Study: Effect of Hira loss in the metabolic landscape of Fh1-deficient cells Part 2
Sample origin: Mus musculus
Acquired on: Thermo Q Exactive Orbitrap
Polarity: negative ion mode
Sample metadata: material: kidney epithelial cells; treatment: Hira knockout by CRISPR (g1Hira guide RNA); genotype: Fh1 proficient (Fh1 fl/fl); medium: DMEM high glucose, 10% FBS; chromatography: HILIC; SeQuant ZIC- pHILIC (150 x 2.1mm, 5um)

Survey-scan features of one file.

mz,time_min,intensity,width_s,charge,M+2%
551.242,4.83,7.1e4,21,-,-
224.093,4.86,8.5e4,50,-,-
183.139,4.86,7.4e4,9,-,-
189.040,4.88,9.0e5,19,1,-
188.036,4.88,3.2e5,20,-,-
148.050,4.88,2.6e5,14,-,-
150.048,4.88,1.1e5,16,-,-
124.991,4.90,5.1e5,16,-,-
530.164,4.90,9.9e4,11,-,-
242.103,4.90,8.9e4,38,-,-
149.041,4.90,8.7e4,13,-,-
172.992,4.90,7.6e4,39,-,-
261.055,4.90,6.8e4,26,-,-
359.132,4.92,4.6e5,16,1,-
100.041,4.92,2.9e5,21,-,-
149.043,4.92,2.3e5,19,-,-
233.021,4.92,1.9e5,18,-,-
307.167,4.92,1.2e5,76,-,-
268.003,4.92,8.9e4,18,-,-
173.057,4.94,3.0e5,19,-,-
297.095,4.94,2.1e5,13,-,-
467.184,4.94,1.6e5,20,-,-
219.098,4.94,1.4e5,19,-,-
173.082,4.94,9.9e4,49,-,-
244.032,4.94,9.1e4,15,-,-
318.149,4.94,7.8e4,13,-,-
553.240,4.94,7.2e4,18,-,-
178.815,4.94,6.9e4,20,-,-
337.088,4.96,3.0e5,19,1,-
244.094,4.96,1.9e5,20,-,-
340.132,4.96,1.5e5,16,-,-
359.070,4.96,1.2e5,15,-,-
164.039,4.96,1.1e5,14,-,-
303.145,4.96,1.0e5,81,-,-
232.026,4.96,9.9e4,19,-,-
490.110,4.96,8.3e4,15,-,-
330.123,4.96,7.8e4,19,-,-
316.140,4.96,7.3e4,21,-,-
421.169,4.96,6.8e4,44,-,-
322.009,4.98,7.5e5,19,1,12
148.038,4.98,1.6e5,13,-,-
300.120,4.98,7.7e4,16,-,-
148.052,4.98,6.6e4,15,-,-
102.064,5.00,5.9e5,136,-,-
115.921,5.00,1.9e5,26,-,-
121.051,5.02,4.1e5,15,-,-
343.064,5.02,1.2e5,26,-,-
227.093,5.02,1.2e5,57,-,-
73.030,5.04,7.7e5,6,-,-
367.118,5.04,1.5e5,40,-,-
219.187,5.04,1.2e5,176,-,-
170.082,5.04,1.2e5,155,-,-
444.199,5.07,1.4e5,37,-,-
272.019,5.07,8.8e4,30,-,-
211.061,5.07,7.2e4,76,-,-
530.255,5.07,6.8e4,18,-,-
369.134,5.09,1.3e5,14,-,-
374.116,5.11,9.8e4,11,-,-
128.072,5.15,9.6e4,77,-,-
126.056,5.17,7.1e4,29,-,-
226.068,5.19,7.3e4,21,-,-
194.906,5.21,1.5e5,101,-,-
225.056,5.21,1.3e5,30,-,-
641.247,5.23,1.3e5,16,-,-
256.094,5.23,1.0e5,25,-,-
203.092,5.23,6.5e4,11,-,-
155.046,5.26,1.6e5,32,-,-
116.051,5.26,1.1e5,19,-,-
655.228,5.26,8.8e4,13,-,-
288.060,5.26,8.1e4,20,-,-
534.130,5.26,7.9e4,22,-,-
429.155,5.28,5.6e5,14,1,-
407.173,5.28,3.1e5,13,1,-
137.036,5.28,1.4e5,54,-,-
323.042,5.28,1.0e5,19,-,-
640.243,5.30,3.4e5,16,-,-
377.048,5.30,1.8e5,15,-,-
851.332,5.30,1.1e5,16,1,-
204.080,5.30,6.6e4,18,-,-
73.030,5.32,7.8e5,14,-,-
225.065,5.32,5.6e5,24,-,-
392.127,5.32,2.1e5,29,-,-
265.057,5.32,1.3e5,27,-,-
451.137,5.32,1.1e5,16,-,-
424.173,5.32,1.1e5,11,-,-
866.315,5.32,8.9e4,13,1,-
226.084,5.34,8.4e4,25,-,-
411.090,5.34,7.0e4,53,-,-
101.064,5.34,6.8e4,25,-,-
625.259,5.36,2.2e5,23,1,-
273.077,5.36,7.1e4,45,-,-
255.110,5.36,6.7e4,25,-,-
436.153,5.38,1.3e5,28,-,-
222.098,5.38,9.1e4,21,-,-
274.105,5.42,1.7e5,32,-,-
414.109,5.42,1.0e5,28,-,-
73.030,5.44,7.7e5,8,-,-
157.025,5.47,5.7e5,23,-,-
101.064,5.47,7.4e4,28,-,-
113.036,5.49,3.1e5,27,-,-
129.056,5.55,4.0e5,66,-,-
389.158,5.59,1.1e5,18,-,-
180.034,5.61,4.9e5,24,1,-
117.019,5.61,4.4e5,16,-,-
259.130,5.63,6.4e5,43,-,-
132.924,5.66,6.9e4,38,-,-
73.030,5.68,8.0e5,15,-,-
281.112,5.68,6.5e4,24,-,-
260.134,5.72,8.1e4,24,-,-
144.975,5.72,6.8e4,54,-,-
146.082,5.74,2.8e5,22,-,-
290.029,5.74,9.7e4,59,-,-
458.215,5.76,7.3e4,52,-,-
89.025,5.82,8.3e5,5,-,-
129.056,5.82,3.7e5,91,-,-
312.012,5.82,1.0e5,53,-,-
243.062,5.87,8.4e5,18,1,-
73.030,5.89,7.5e5,6,-,-
117.019,5.89,4.4e5,18,-,-
390.189,5.89,1.6e5,34,1,-
215.047,5.89,1.2e5,79,-,-
244.171,5.89,9.5e4,97,-,-
164.093,5.89,6.7e4,14,-,-
116.080,5.91,2.8e5,6,-,-
283.078,5.93,2.3e5,38,-,-
156.067,5.93,2.2e5,5,-,-
173.057,5.93,1.3e5,30,-,-
116.067,5.93,7.2e4,6,-,-
328.156,5.95,1.0e5,42,-,-
222.098,5.95,8.5e4,16,-,-
300.009,5.95,8.2e4,58,-,-
105.019,5.97,5.1e5,6,-,-
238.109,5.97,4.7e5,171,-,-
152.996,5.97,1.3e5,28,-,-
144.030,5.97,8.7e4,45,-,-
325.156,5.97,7.5e4,33,-,-
269.103,5.97,6.9e4,35,-,-
172.958,5.99,3.1e5,39,-,-
219.164,5.99,1.2e5,96,-,-
256.060,5.99,8.6e4,28,-,-
206.047,6.01,4.0e5,94,1,-
260.129,6.01,1.1e5,33,-,-
76.970,6.01,8.2e4,117,-,-
73.030,6.03,8.2e5,10,1,-
233.078,6.03,3.1e5,18,1,-
381.204,6.03,2.6e5,37,1,-
250.037,6.03,2.4e5,92,-,-
386.183,6.03,1.4e5,38,-,-
239.112,6.03,7.4e4,43,-,-
117.069,6.03,6.6e4,19,-,-
377.143,6.06,3.3e5,93,1,-
143.046,6.06,2.2e5,15,-,-
467.184,6.06,1.4e5,25,1,-
403.184,6.06,9.8e4,16,-,-
235.121,6.06,9.5e4,39,-,-
95.980,6.06,9.5e4,116,-,-
269.055,6.06,8.7e4,14,-,-
313.005,6.06,7.1e4,18,-,-
315.002,6.06,7.1e4,18,-,-
98.025,6.08,6.8e5,23,-,-
296.074,6.08,3.0e5,18,-,-
116.075,6.08,1.0e5,21,-,-
123.116,6.10,2.8e5,18,-,-
175.072,6.10,2.2e5,39,-,-
115.921,6.10,1.6e5,31,-,-
83.025,6.10,1.1e5,16,-,-
342.135,6.10,9.0e4,30,-,-
106.041,6.10,8.0e4,10,-,-
167.054,6.10,6.5e4,66,-,-
85.030,6.12,5.9e5,25,-,-
73.030,6.14,7.7e5,4,-,-
380.186,6.14,8.3e4,53,-,-
223.109,6.14,8.0e4,47,-,-
154.947,6.14,6.7e4,26,-,-
343.064,6.18,1.5e5,43,-,-
272.019,6.18,1.3e5,58,-,-
124.117,6.18,7.2e4,20,-,-
96.978,6.18,6.6e4,98,-,-
114.056,6.20,3.4e5,6,-,-
355.098,6.20,2.2e5,91,-,-
171.078,6.20,1.7e5,34,-,-
159.103,6.20,6.8e4,29,-,-
73.030,6.24,7.9e5,13,-,-
116.929,6.24,3.5e5,141,-,-
168.078,6.24,8.7e4,20,-,-
101.024,6.29,3.2e5,40,-,-
219.165,6.31,1.2e5,91,-,-
242.080,6.33,1.2e5,31,-,-
105.019,6.35,9.3e5,33,-,-
78.919,6.35,3.5e5,8,-,-
216.099,6.35,1.3e5,40,-,-
173.043,6.35,1.0e5,16,-,-
95.025,6.35,7.2e4,134,-,-
117.019,6.37,4.7e5,45,-,-
321.167,6.37,4.5e5,19,1,-
187.038,6.37,8.9e4,24,-,-
227.072,6.37,7.3e4,122,-,-
80.917,6.39,6.0e5,8,-,-
156.067,6.39,2.2e5,76,-,-
632.257,6.39,8.5e4,68,-,-
311.116,6.41,3.0e5,15,-,-
421.169,6.41,1.0e5,91,-,-
310.120,6.41,9.0e4,13,-,-
73.030,6.43,7.9e5,16,-,-
389.194,6.43,3.0e5,16,1,-
362.150,6.43,1.5e5,20,-,-
265.074,6.43,1.3e5,19,-,-
214.057,6.43,1.3e5,20,-,-
103.999,6.45,4.9e5,170,-,-
266.125,6.47,3.1e5,18,1,-
248.973,6.47,2.7e5,365,-,-
89.025,6.50,8.7e5,65,-,-
187.061,6.50,9.0e4,153,-,-
114.051,6.50,6.8e4,15,-,-
230.987,6.52,9.5e5,18,1,101
200.024,6.52,1.1e5,26,-,-
262.145,6.52,9.3e4,161,-,-
224.763,6.52,6.6e4,28,-,-
140.919,6.54,5.1e5,9,-,-
116.080,6.56,2.8e5,103,-,-
302.007,6.56,1.6e5,26,-,-
325.144,6.56,7.3e4,36,-,-
300.009,6.60,1.4e5,28,-,-
147.030,6.60,1.3e5,179,-,-
215.093,6.60,8.2e4,73,-,-
286.138,6.60,7.9e4,160,-,-
106.041,6.60,6.5e4,14,-,-
140.919,6.62,6.6e5,13,-,-
290.007,6.62,3.0e5,26,-,-
169.850,6.62,1.5e5,29,-,-
178.844,6.62,9.3e4,21,-,-
568.037,6.62,8.1e4,20,-,-
142.917,6.64,7.2e5,24,-,-
252.884,6.64,1.8e5,24,-,-
461.130,6.64,1.7e5,29,1,100
566.039,6.64,1.4e5,20,-,-
167.851,6.64,1.1e5,26,-,-
114.052,6.64,1.0e5,16,-,-
222.765,6.64,9.9e4,28,-,-
564.041,6.64,8.4e4,18,-,-
254.882,6.66,2.2e5,21,-,-
267.963,6.66,1.0e5,25,-,-
180.842,6.66,9.1e4,21,-,-
303.100,6.66,8.5e4,29,-,-
115.053,6.66,6.8e4,20,-,-
292.005,6.68,2.6e5,29,-,-
484.115,6.68,1.5e5,20,1,93
269.961,6.68,1.1e5,25,-,-
295.084,6.68,7.4e4,16,-,-
182.825,6.73,7.3e4,19,-,-
136.033,6.75,2.0e5,70,-,-
96.970,6.77,4.8e5,8,-,-
117.019,6.77,4.7e5,5,-,-
117.019,6.85,4.4e5,6,-,-
123.902,6.87,1.2e5,15,-,-
85.030,6.91,5.9e5,99,-,-
117.019,6.94,4.2e5,11,-,-
102.064,7.00,5.2e5,30,-,-
224.013,7.00,2.6e5,11,-,-
226.010,7.02,9.7e4,11,-,-
101.064,7.02,6.8e4,10,-,-
169.834,7.04,3.5e5,25,-,-
97.041,7.06,6.9e4,47,-,-
92.928,7.08,3.7e5,6,-,-
154.037,7.08,2.7e5,38,-,-
132.900,7.08,1.2e5,41,-,-
132.067,7.08,7.1e4,13,-,-
73.030,7.10,8.2e5,23,-,-
167.837,7.10,3.4e5,24,-,-
135.895,7.10,2.4e5,50,-,-
419.177,7.10,1.7e5,49,-,-
130.957,7.10,7.5e4,10,-,-
261.055,7.10,7.0e4,21,-,-
260.980,7.13,3.4e5,28,-,-
171.832,7.13,1.9e5,23,-,-
478.139,7.13,7.9e4,28,-,-
366.016,7.13,6.9e4,23,-,-
172.830,7.15,1.1e5,19,-,-
365.969,7.15,9.8e4,18,-,-
94.925,7.17,3.9e5,9,-,-
258.982,7.17,3.5e5,24,-,-
363.972,7.17,1.9e5,24,-,-
331.150,7.17,9.4e4,41,-,-
421.931,7.17,9.2e4,18,-,-
154.869,7.17,8.8e4,31,-,-
132.868,7.19,4.0e5,21,-,-
515.104,7.19,1.9e5,35,-,-
215.020,7.19,1.4e5,9,-,-
212.024,7.19,9.8e4,54,-,-
152.884,7.19,8.8e4,20,-,-
575.060,7.21,1.1e5,24,-,-
323.079,7.21,9.4e4,22,-,-
150.887,7.21,7.5e4,22,-,-
137.892,7.23,8.5e4,21,-,-
195.051,7.23,8.2e4,20,-,-
422.159,7.23,7.5e4,24,-,-
114.056,7.25,6.6e5,21,-,-
457.146,7.25,2.2e5,41,-,-
517.101,7.25,1.5e5,26,-,-
168.836,7.25,1.1e5,39,-,-
146.013,7.25,7.1e4,99,-,-
306.013,7.27,3.4e5,49,-,-
361.975,7.27,2.0e5,24,-,-
476.142,7.27,1.2e5,34,-,-
573.063,7.27,1.1e5,20,-,-
258.056,7.27,1.1e5,23,-,-
94.925,7.29,6.9e5,7,-,-
440.165,7.31,9.0e5,41,-,-
304.016,7.31,4.8e5,50,-,-
102.064,7.31,4.1e5,26,-,-
247.040,7.31,2.4e5,24,-,-
120.067,7.31,2.0e5,19,-,-
170.833,7.31,1.8e5,44,-,-
71.014,7.31,1.8e5,10,-,-
274.105,7.33,9.0e4,51,-,-
101.024,7.35,3.8e5,68,-,-
442.162,7.35,3.5e5,38,1,-
366.109,7.35,3.3e5,17,-,-
214.999,7.35,2.1e5,6,-,-
307.120,7.35,1.2e5,10,-,-
96.967,7.35,9.0e4,21,-,-
137.035,7.35,7.0e4,17,-,-
245.043,7.38,7.6e5,22,-,-
256.060,7.38,2.9e5,29,-,-
308.058,7.38,1.6e5,209,-,-
459.142,7.38,1.3e5,28,-,-
215.117,7.38,9.5e4,9,-,-
154.928,7.38,8.0e4,29,-,-
94.981,7.40,9.6e5,9,-,-
161.046,7.40,4.5e5,26,-,-
308.116,7.40,4.4e5,16,-,-
246.110,7.40,3.9e5,35,-,-
113.025,7.40,3.7e5,26,-,-
329.153,7.40,2.8e5,48,-,-
441.169,7.40,2.7e5,34,-,-
275.099,7.40,2.1e5,46,1,-
71.014,7.40,2.0e5,17,-,-
215.068,7.40,1.2e5,19,-,-
244.119,7.40,1.2e5,34,-,-
99.926,7.40,8.7e4,7,-,-
96.960,7.40,8.2e4,24,-,-
217.062,7.40,7.8e4,10,-,-
567.028,7.40,6.9e4,10,-,-
117.019,7.42,5.4e5,21,-,-
217.019,7.42,1.6e5,24,-,-
310.130,7.42,1.5e5,44,-,-
205.083,7.42,1.3e5,39,-,-
242.052,7.42,1.3e5,25,-,-
360.130,7.42,8.7e4,12,-,-
125.024,7.42,8.2e4,11,-,-
353.943,7.42,7.3e4,17,-,-
509.069,7.44,1.4e5,21,-,-
265.148,7.44,9.6e4,38,-,-
211.040,7.44,8.1e4,12,-,-
243.087,7.44,8.1e4,48,-,-
241.094,7.44,7.5e4,7,-,-
127.026,7.44,6.7e4,15,-,-
397.198,7.44,6.6e4,21,-,-
94.981,7.46,8.8e5,9,-,-
210.932,7.46,5.0e5,39,-,-
361.008,7.46,2.2e5,26,-,-
205.053,7.46,1.5e5,16,-,-
507.072,7.46,1.3e5,25,-,-
449.114,7.48,7.5e5,24,1,38
319.007,7.48,4.9e5,22,1,-
240.022,7.48,3.8e5,20,-,-
318.010,7.48,1.5e5,22,-,-
232.094,7.48,1.4e5,30,-,-
209.934,7.48,1.3e5,43,-,-
297.981,7.48,1.3e5,21,-,-
427.131,7.48,1.2e5,24,-,-
215.015,7.48,1.1e5,19,-,-
149.046,7.48,7.5e4,9,-,-
241.030,7.48,6.9e4,17,-,-
273.101,7.50,6.0e5,46,-,-
282.034,7.50,2.3e5,26,-,-
180.060,7.50,1.9e5,7,-,-
259.130,7.50,1.2e5,29,-,-
201.088,7.50,1.2e5,24,-,-
293.010,7.50,9.4e4,17,-,-
399.131,7.50,8.4e4,10,-,-
307.080,7.50,7.6e4,30,-,-
83.025,7.50,7.1e4,9,-,-
360.011,7.50,6.6e4,24,-,-
283.030,7.52,8.9e5,25,1,-
252.066,7.52,9.9e4,19,-,-
242.115,7.52,9.5e4,9,-,-
399.097,7.52,7.6e4,14,-,-
238.025,7.54,9.6e5,22,1,-
383.123,7.54,5.7e5,19,1,-
391.155,7.54,3.9e5,19,1,-
441.082,7.54,1.8e5,16,-,-
198.072,7.54,1.6e5,20,-,-
361.141,7.54,1.6e5,16,-,-
242.104,7.54,1.4e5,42,-,-
377.149,7.54,1.2e5,15,-,-
718.160,7.54,8.7e4,17,-,-
174.077,7.54,7.7e4,23,-,-
368.116,7.54,7.5e4,9,-,-
172.993,7.54,7.5e4,20,-,-
